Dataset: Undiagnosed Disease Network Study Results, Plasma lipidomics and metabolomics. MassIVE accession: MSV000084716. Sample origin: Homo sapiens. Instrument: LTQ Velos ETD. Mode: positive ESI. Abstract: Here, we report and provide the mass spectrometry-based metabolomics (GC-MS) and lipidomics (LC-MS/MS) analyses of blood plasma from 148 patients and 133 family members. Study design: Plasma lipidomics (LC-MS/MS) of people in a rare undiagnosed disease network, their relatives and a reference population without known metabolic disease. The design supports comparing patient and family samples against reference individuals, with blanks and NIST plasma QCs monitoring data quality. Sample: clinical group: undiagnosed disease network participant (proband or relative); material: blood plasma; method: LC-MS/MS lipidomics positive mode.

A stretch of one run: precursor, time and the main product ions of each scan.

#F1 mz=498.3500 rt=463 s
Ion m/z: 184.073,104.107,185.077,186.078,498.346,105.110,480.334,315.280,106.111,314.277,260.117,259.113,125.000
I(rel): 100.0,44.8,40.8,33.8,31.2,16.4,10.6,2.7,2.2,1.9,1.5,1.3,1.1

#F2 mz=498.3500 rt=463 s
Ion m/z: 480.300,479.334,184.029,185.051,104.064,186.059,478.348,105.051,489.881,481.292
I(rel): 100.0,49.1,27.1,10.0,8.6,6.1,4.6,2.9,1.7,1.0

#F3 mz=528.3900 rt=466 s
Ion m/z: 510.314,511.325,183.992,469.289,512.277,184.938,509.223,166.033
I(rel): 100.0,72.6,52.5,2.7,1.7,1.3,1.1,1.1

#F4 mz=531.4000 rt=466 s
Ion m/z: 184.073,104.107,185.077,186.078,531.406,105.110,513.395,348.341,124.999,106.111,258.111,454.322
I(rel): 100.0,44.3,39.4,25.3,23.7,14.3,11.2,1.9,1.9,1.6,1.2,1.1

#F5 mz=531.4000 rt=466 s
Ion m/z: 513.309,512.331,183.987,184.988,185.977,511.355
I(rel): 100.0,50.3,25.4,11.1,6.0,3.8

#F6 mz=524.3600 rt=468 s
Ion m/z: 506.331,505.337,184.033,185.009,185.990,504.382
I(rel): 100.0,34.4,23.8,10.2,6.5,4.0

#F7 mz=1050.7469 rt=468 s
Ion m/z: 184.074,104.107,522.356,529.399,511.389,504.346,125.000,258.110,339.289,346.333,523.357
I(rel): 100.0,55.2,49.8,48.7,9.9,9.9,3.0,3.0,1.6,1.4,1.3

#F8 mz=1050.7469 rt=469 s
Ion m/z: 522.327,529.358,625.431,632.489,511.377,504.336,536.364,543.416,528.586,523.335,991.721,631.681,1032.705
I(rel): 100.0,94.8,24.3,22.5,16.3,15.2,6.2,5.9,5.0,2.2,2.0,1.4,1.0

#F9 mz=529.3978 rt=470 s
Ion m/z: 512.387,184.047,511.432,185.036
I(rel): 100.0,23.2,19.7,5.9

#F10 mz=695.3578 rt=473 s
Ion m/z: 677.452,678.494,544.238,637.410,639.110,676.730,555.917,551.445,619.558,665.431,632.224,229.140,552.267,648.202,607.372,184.106,653.260,679.469,308.111,389.317,377.297,635.213,309.178,584.431,522.359,657.382,560.198,591.340
I(rel): 100.0,79.1,71.1,34.8,34.5,32.9,31.9,31.6,29.2,27.7,27.4,23.5,22.6,22.6,19.5,17.9,15.9,15.8,15.0,14.8,14.5,14.2,14.1,13.5,13.5,13.4,12.9,12.7

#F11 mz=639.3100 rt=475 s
Ion m/z: 583.249,527.187,582.246,639.312,526.184,394.090,395.092,393.086,337.024,338.027,471.125,339.029,525.179,470.122,581.244
I(rel): 100.0,30.4,22.4,17.1,12.5,8.0,7.9,4.8,3.2,2.9,2.4,1.8,1.7,1.5,1.3

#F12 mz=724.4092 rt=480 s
Ion m/z: 638.273,637.337,706.457,675.348,705.722,646.282,659.275,582.261,666.409,159.201,562.323,662.361,643.391,453.012,692.786,664.516,406.349,581.272,441.346,661.318,541.483,373.354,481.277,561.598,651.314,668.279,672.467,639.346
I(rel): 100.0,63.0,32.7,28.6,17.5,15.7,14.9,14.1,13.2,10.5,9.6,9.1,8.7,8.4,8.1,7.5,7.0,6.8,6.6,6.4,6.4,6.3,6.2,6.2,6.1,5.8,5.7,5.6

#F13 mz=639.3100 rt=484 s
Ion m/z: 583.249,527.187,582.246,639.312,526.184,394.090,395.092,393.086,338.027,337.024,471.123,339.029,470.124,525.180,469.107
I(rel): 100.0,27.6,20.5,16.6,12.8,8.1,6.7,4.5,3.0,2.8,2.8,2.1,2.0,1.3,1.0

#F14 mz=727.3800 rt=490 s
Ion m/z: 669.332,727.386,613.270,369.183,557.203,279.153,565.685,655.208,180.957,490.349,254.917,452.897,177.138,685.496,127.093,122.133
I(rel): 100.0,40.6,28.8,6.7,3.7,2.7,2.3,2.2,2.1,2.1,2.1,2.0,2.0,1.8,1.6,1.6

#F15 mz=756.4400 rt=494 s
Ion m/z: 669.331,613.268,756.442,369.183,557.206,104.108,133.084,671.397,501.395,157.798,199.914,670.887,510.799,153.871,214.128
I(rel): 100.0,53.3,16.7,13.8,8.8,7.0,6.5,6.0,5.6,5.3,4.6,4.6,4.4,4.3,4.3

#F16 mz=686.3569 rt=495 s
Ion m/z: 386.209,401.210,184.074,104.107,245.096,230.095,571.410,569.407,314.917,557.689,559.077,582.914,484.336,355.277,617.283,157.117,564.482
I(rel): 100.0,67.4,45.6,40.5,37.8,35.4,31.8,29.9,24.9,22.0,20.6,18.8,18.6,18.3,17.9,17.8,17.7

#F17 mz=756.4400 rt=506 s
Ion m/z: 669.372,671.414,739.465,738.441,658.442,696.652,747.438,695.330,721.484,636.463,655.562,724.778,627.443,712.299,626.223,584.908,728.491,184.141,697.569,326.753,199.063,713.821,679.612,666.661,720.486,718.339,320.364,455.294
I(rel): 100.0,79.5,71.9,70.8,47.3,35.9,30.9,25.6,20.2,17.9,17.7,16.8,15.1,15.1,14.7,14.6,14.1,13.7,13.3,13.3,13.0,12.2,11.4,11.3,10.9,10.4,10.3,10.0

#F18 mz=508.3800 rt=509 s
Ion m/z: 104.009,490.335,184.053,449.203,491.230,489.221,431.262,283.102,448.373,198.947,499.794,239.084,445.182,307.277,325.293,151.005,372.131,465.112,124.930,473.311,454.448,371.263,450.239,447.246,104.912,472.379,322.302,167.901
I(rel): 100.0,29.6,15.9,10.6,6.4,6.2,6.0,4.3,3.2,2.9,2.7,2.2,2.2,1.7,1.7,1.7,1.6,1.6,1.5,1.5,1.4,1.4,1.3,1.3,1.1,1.1,1.1,1.0

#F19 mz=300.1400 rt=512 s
Ion m/z: 282.281,283.355,200.010,258.231,264.273,247.252,242.040,124.048,212.145,254.185,109.114,167.951,266.053,225.245,159.058,179.223,211.185,272.228,97.020,239.103,244.251,154.990,268.286,223.206,218.241,119.129,99.014,207.187
I(rel): 100.0,69.3,10.0,7.9,7.8,4.8,3.7,3.4,3.1,3.0,2.9,2.8,2.7,2.5,2.4,2.3,2.2,2.2,2.1,2.0,1.6,1.6,1.5,1.4,1.4,1.3,1.1,1.1

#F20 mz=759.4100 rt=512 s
Ion m/z: 401.209,701.358,184.074,245.094,241.063,371.198,661.437,283.263,164.921,301.157,639.458,185.077,645.298,284.266,315.137,281.053,416.040,759.405,703.401,299.062,359.025,189.030,149.044,677.399,647.333,282.050
I(rel): 100.0,43.2,21.7,8.7,6.7,5.0,4.8,3.0,2.9,2.6,2.6,2.5,2.3,2.0,2.0,1.6,1.5,1.5,1.5,1.4,1.3,1.1,1.1,1.1,1.0,1.0

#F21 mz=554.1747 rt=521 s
Ion m/z: 371.086,537.327,536.445,296.279,535.437,519.192,313.188,494.395,491.254,297.228,469.132,517.375,295.346,509.554,518.023,546.074,495.377,411.038,314.252,497.353,255.230,516.247,482.584,457.099,496.401,361.326,381.336,418.312
I(rel): 100.0,80.8,70.5,34.6,34.5,31.2,24.8,24.7,20.9,20.5,20.0,13.4,11.1,10.6,10.2,10.2,9.9,8.8,8.4,7.0,6.9,6.6,6.6,5.8,5.3,5.3,5.3,5.3

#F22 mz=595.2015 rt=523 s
Ion m/z: 104.107,577.479,296.867,457.346,559.474,541.455,265.204,198.069,547.338,139.111,121.101,434.792,103.872,214.069,170.102,153.074,547.405
I(rel): 100.0,72.2,57.7,52.3,47.7,45.7,42.9,40.3,39.1,37.8,35.5,34.6,32.4,31.8,31.8,31.0,30.2

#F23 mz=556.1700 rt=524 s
Ion m/z: 133.087,177.111,433.468,413.027,161.005,484.043,542.818,191.107,187.175,225.096,219.168,216.968,445.982
I(rel): 100.0,64.6,63.9,58.8,58.7,57.8,56.2,55.9,55.0,52.9,50.6,49.7,47.3

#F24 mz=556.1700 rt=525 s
Ion m/z: 539.418,538.404,371.287,537.406,373.053,521.151,299.217,519.446,498.296,520.380,372.177,300.142,510.140,429.293,414.180,496.417,547.024,253.098,499.351,497.399,379.405,493.781,475.138,443.366,377.972,137.006,294.263,403.361
I(rel): 100.0,64.2,49.0,41.5,35.6,33.4,24.6,20.1,17.7,11.8,11.5,11.3,11.2,11.1,8.9,7.4,6.5,6.3,5.9,5.7,4.8,4.8,4.5,4.4,4.3,4.0,4.0,3.8

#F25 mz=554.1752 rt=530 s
Ion m/z: 297.191,537.372,296.070,536.399,371.072,313.128,295.231,535.721,518.928,494.018,465.258,340.329,545.253,298.279,517.984,381.317,480.205,142.921,525.288,547.963,477.419,527.328,433.385,227.283,418.130,447.696,489.402,466.130
I(rel): 100.0,99.1,93.3,89.2,77.4,43.2,41.8,40.8,22.2,16.7,15.6,15.1,14.7,13.4,12.8,11.1,10.7,10.6,10.3,10.0,9.7,9.3,9.1,8.9,8.1,8.0,7.2,7.1

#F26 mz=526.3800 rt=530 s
Ion m/z: 184.074,185.077,186.078,104.107,508.368,105.110,133.086,125.000
I(rel): 100.0,39.3,27.2,5.3,4.4,1.5,1.3,1.1

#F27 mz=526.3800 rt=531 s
Ion m/z: 508.396,184.032,185.040,186.033,509.390,507.400,506.355,327.194,490.482,124.919
I(rel): 100.0,74.2,33.1,21.9,12.0,5.6,4.0,3.5,2.1,1.3

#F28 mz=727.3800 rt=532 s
Ion m/z: 669.283,709.401,642.186,641.353,471.314,667.514,691.236,710.395,708.745,546.625,700.391,547.332,651.593,573.517,584.115,681.631,378.298,717.658,607.371,382.096,597.516,372.114,664.718,361.271,654.525,184.148,395.273,678.619
I(rel): 100.0,25.5,19.8,18.6,16.3,15.9,13.7,13.2,10.8,10.4,9.3,8.5,8.1,7.7,7.6,7.5,7.5,7.2,6.3,5.3,5.3,5.2,4.9,4.3,4.0,3.9,3.9,3.9

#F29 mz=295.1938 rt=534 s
Ion m/z: 277.149,263.203,221.244,235.111,259.258,278.337,123.130,267.163,171.120,179.169,165.205,149.161,239.015,157.153,264.911,151.139,199.205,159.131,237.242,219.229,169.169,185.117,137.070,129.101,236.260,113.129,254.237,95.103
I(rel): 100.0,62.5,13.5,11.5,11.1,11.1,7.8,7.3,7.0,6.9,6.4,6.2,6.1,5.6,5.0,4.9,4.7,4.5,4.4,3.6,3.4,3.2,3.0,2.7,2.5,2.4,2.3,2.0

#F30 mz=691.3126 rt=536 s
Ion m/z: 691.314,184.074,357.147,185.077
I(rel): 100.0,10.7,0.9,0.8

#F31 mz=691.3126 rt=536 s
Ion m/z: 184.053,413.171,673.490,674.357,631.376,672.463,357.134,606.135,591.380,635.159,343.030,593.277,633.085,676.186,184.963,485.031,661.193,618.396,571.370,435.015,570.393,546.210,589.892,649.385,411.139,301.206,613.244,597.648
I(rel): 100.0,34.6,28.8,15.7,14.1,9.4,9.1,8.7,7.1,6.6,5.5,5.4,5.0,4.8,4.6,4.5,4.2,4.1,3.8,3.7,3.7,3.6,3.6,3.6,3.4,3.3,3.3,3.1

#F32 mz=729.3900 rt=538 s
Ion m/z: 644.299,711.207,631.182,671.432,670.334,669.385,635.284,553.281,687.257,668.695,447.096,653.305,684.147,372.143,473.194,563.062,371.117,712.354,471.370,621.178,626.215,415.162,641.131,693.061,360.197,613.343,680.248,577.290
I(rel): 100.0,94.5,60.8,48.9,41.6,40.2,19.1,16.9,16.3,15.6,15.4,13.9,13.7,12.0,11.8,11.0,10.7,9.8,9.4,9.0,8.7,8.4,8.0,7.5,7.0,6.7,6.7,6.2

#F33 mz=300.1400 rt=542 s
Ion m/z: 283.195,282.138,272.318,264.267,265.238,237.046,130.106,281.124,241.104,172.008,183.121,198.211,256.104,156.013,197.181,215.014,68.941,257.125,165.988,258.076,216.188,168.038,220.129,243.181,116.046,111.063,162.080,239.214
I(rel): 100.0,61.2,13.8,9.6,6.4,5.9,5.6,4.6,4.3,4.0,4.0,3.3,3.3,3.2,3.0,2.6,2.2,2.1,1.9,1.9,1.8,1.8,1.7,1.6,1.6,1.4,1.4,1.3

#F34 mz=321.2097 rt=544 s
Ion m/z: 303.215,195.098,137.129,285.354,263.253,279.218,304.247,275.336,109.065,171.095,89.051,289.080,261.136,189.157,259.324,233.262,133.123,277.214,156.129,199.116,203.077,234.999,139.065,111.068,292.348,149.144,134.829,223.176
I(rel): 100.0,17.8,13.5,13.1,12.3,11.3,10.5,7.3,7.0,6.8,6.6,6.0,5.8,5.7,5.5,5.2,5.0,4.7,4.1,4.0,3.8,3.7,3.6,3.5,3.3,3.1,3.1,2.9

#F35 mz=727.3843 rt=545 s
Ion m/z: 710.373,669.524,667.529,709.064,668.607,327.291,624.228,664.307,546.366,629.488,547.276,653.788,642.414,691.405,595.297,681.602,571.554,665.286,666.751,674.481,636.275,698.522,640.060,407.265,315.193,255.279,609.461,635.157
I(rel): 100.0,89.3,74.5,41.7,36.6,29.3,22.9,22.3,18.2,17.4,15.7,15.7,14.9,14.0,13.2,12.8,12.5,12.1,11.1,10.3,9.9,9.7,9.6,9.4,9.1,8.5,8.5,8.5

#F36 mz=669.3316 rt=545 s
Ion m/z: 369.182,613.268,557.206,669.325,313.120,181.026,283.109,245.094,195.042,189.030,383.198,227.046,339.173,104.107,353.188,501.146,184.072,488.284,295.112,327.136
I(rel): 100.0,95.8,52.4,42.5,28.7,16.0,12.2,7.1,5.1,3.3,3.1,3.1,2.6,2.6,2.5,2.2,1.7,1.5,1.3,1.3

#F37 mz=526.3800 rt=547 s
Ion m/z: 184.074,104.107,185.077,526.378,186.078,105.110,508.367,507.367,343.311,106.111,258.110,125.000,260.115
I(rel): 100.0,42.9,36.7,26.9,23.1,12.4,12.1,2.1,2.1,2.0,1.5,1.4,1.0

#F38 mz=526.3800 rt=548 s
Ion m/z: 508.355,507.386,184.031,185.031,186.044,506.389
I(rel): 100.0,40.3,25.1,11.4,5.7,3.9

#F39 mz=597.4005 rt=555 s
Ion m/z: 219.174,163.112,579.443
I(rel): 100.0,2.5,1.4

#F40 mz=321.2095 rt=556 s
Ion m/z: 303.211,195.137,321.206,304.198,247.144,177.108,285.260,261.101,275.242,171.116,209.174,149.141,263.215,137.120,278.871,123.042,262.225,153.183,260.185,121.030,159.083,182.881,232.023,167.087,299.685,111.110,296.975,279.961
I(rel): 100.0,30.3,21.4,20.9,15.6,14.6,13.0,12.7,12.2,9.6,9.6,9.6,9.3,8.2,7.7,7.6,7.0,6.6,5.9,4.7,4.3,4.2,4.2,4.0,3.9,3.8,3.8,3.8

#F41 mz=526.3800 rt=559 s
Ion m/z: 184.074,104.107,185.077,526.378,186.078,105.110,508.367,465.236,343.312,106.111,258.109,125.001,449.290,167.980
I(rel): 100.0,43.1,38.0,31.3,28.6,13.0,12.9,7.6,2.5,2.0,1.4,1.3,1.2,1.1

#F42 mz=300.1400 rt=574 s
Ion m/z: 283.163,264.261,278.698,282.142,97.005,241.230,210.182,168.183,113.067,242.052,272.291,245.083,225.181,240.263,257.313,137.055,226.991,237.028,175.193,181.178,230.124,207.047,169.148,254.096
I(rel): 100.0,16.6,13.1,12.7,5.6,5.5,5.1,4.8,4.8,4.3,4.2,4.0,3.9,3.6,2.7,2.5,2.2,2.2,1.8,1.8,1.7,1.2,1.2,1.0

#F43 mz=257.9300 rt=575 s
Ion m/z: 257.933,98.975,214.954,186.058
I(rel): 100.0,29.2,21.1,16.6

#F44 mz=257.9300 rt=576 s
Ion m/z: 239.852,241.159,184.155,146.852,104.120,217.000,199.025,215.088,117.034,135.058,132.932,89.110,174.024,165.120,198.170,171.139,226.206,167.116,111.019,90.083,148.179,229.197,177.188,139.163,210.196,153.103,171.939,176.147
I(rel): 100.0,76.5,18.4,18.2,15.0,14.9,14.3,12.7,11.4,11.1,9.8,9.4,8.6,7.7,7.3,6.9,6.8,6.8,6.6,6.2,6.0,5.9,5.7,5.4,5.1,5.0,4.0,3.8

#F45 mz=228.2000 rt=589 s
Ion m/z: 211.111,193.090,175.081,210.154,109.054,151.054,95.065,97.057,128.970,137.050,115.027,135.056,132.994,127.022,155.037
I(rel): 100.0,96.7,38.9,15.7,3.0,2.8,2.8,2.6,2.1,1.4,1.4,1.3,1.2,1.1,1.1

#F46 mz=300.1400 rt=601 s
Ion m/z: 283.270,218.932,238.179,172.079,272.072,227.030,258.196,258.914,141.044,200.025,241.026,239.271,269.120,242.267,156.099,284.156,235.175,256.293,123.160,179.229,237.081,184.175,225.239,185.042,86.049
I(rel): 100.0,52.9,43.7,40.0,39.8,35.4,30.5,30.3,27.0,21.8,20.6,20.4,20.4,20.3,19.7,19.4,18.9,18.4,16.6,13.1,11.1,7.9,7.2,5.7,4.9

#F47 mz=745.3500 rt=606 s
Ion m/z: 727.370,687.164,728.493,685.357,184.051,313.234,357.285,639.469,684.553,660.358,504.381,699.307,600.869,503.373,659.404,309.178,642.252,177.129,683.596,647.262,689.082,214.113,265.252,569.327,709.315,483.223,444.944,463.728
I(rel): 100.0,68.0,53.9,18.0,5.4,5.1,5.0,4.9,4.7,4.7,3.9,3.8,3.8,3.5,3.3,3.2,3.2,2.9,2.9,2.8,2.6,2.3,2.2,2.2,2.1,1.7,1.7,1.7

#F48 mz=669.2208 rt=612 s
Ion m/z: 609.271,651.669,584.146,650.813,613.404,533.312,633.337,612.735,357.093,611.452,615.410,503.412,371.193,582.580,637.396,652.339,283.157,577.408,229.271,557.339,219.192,607.468,578.693,389.357,626.476,151.814,548.061,311.273
I(rel): 100.0,85.9,81.3,73.0,69.2,58.6,57.5,54.6,49.4,34.4,33.6,31.6,27.2,26.3,25.0,24.7,22.6,21.4,21.3,19.9,19.1,19.1,18.7,17.4,17.3,16.2,14.7,14.6

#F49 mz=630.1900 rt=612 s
Ion m/z: 373.083,595.141,371.048,447.018,372.022,357.034,223.125,445.216,225.027,355.128,611.551,446.169,612.287,613.195,356.189,224.140,570.386,544.902,207.177,527.199,209.163,453.451,299.044,391.083,395.138,226.033,579.207,510.329
I(rel): 100.0,97.3,71.4,66.5,59.4,47.2,46.4,42.7,31.7,31.4,26.5,24.3,23.8,21.4,17.1,16.8,13.0,12.7,11.3,10.9,10.3,8.8,7.5,7.3,6.7,6.4,5.9,5.7

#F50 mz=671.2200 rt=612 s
Ion m/z: 653.438,610.934,654.408,586.211,556.414,652.610,397.448,593.471,639.348,568.112,525.497,543.082,607.013,406.320,627.401,573.363,621.859,624.225,613.279,253.280,662.951,535.301,296.898,594.949,571.301,390.355,636.469,551.985
I(rel): 100.0,98.8,72.6,58.7,53.6,31.8,31.0,30.6,30.5,28.1,24.4,24.0,22.7,21.9,21.9,21.7,21.6,20.8,19.9,19.8,19.4,19.3,18.4,18.0,17.4,15.7,14.3,14.3

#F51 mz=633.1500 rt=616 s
Ion m/z: 615.425,306.777,548.119,614.545,573.168,575.239,353.168,577.121,519.344,616.365,457.388,559.000,570.174,612.013,371.142,372.983,618.436,545.463,595.132,415.292,588.314,597.410,571.523,461.284,590.999,383.208,503.259,392.343
I(rel): 100.0,58.0,51.2,45.8,41.7,29.0,26.5,24.9,19.7,17.9,16.9,15.5,14.6,14.1,13.5,13.3,13.1,13.1,12.6,11.7,11.0,10.7,8.6,8.4,8.1,7.8,7.4,7.3
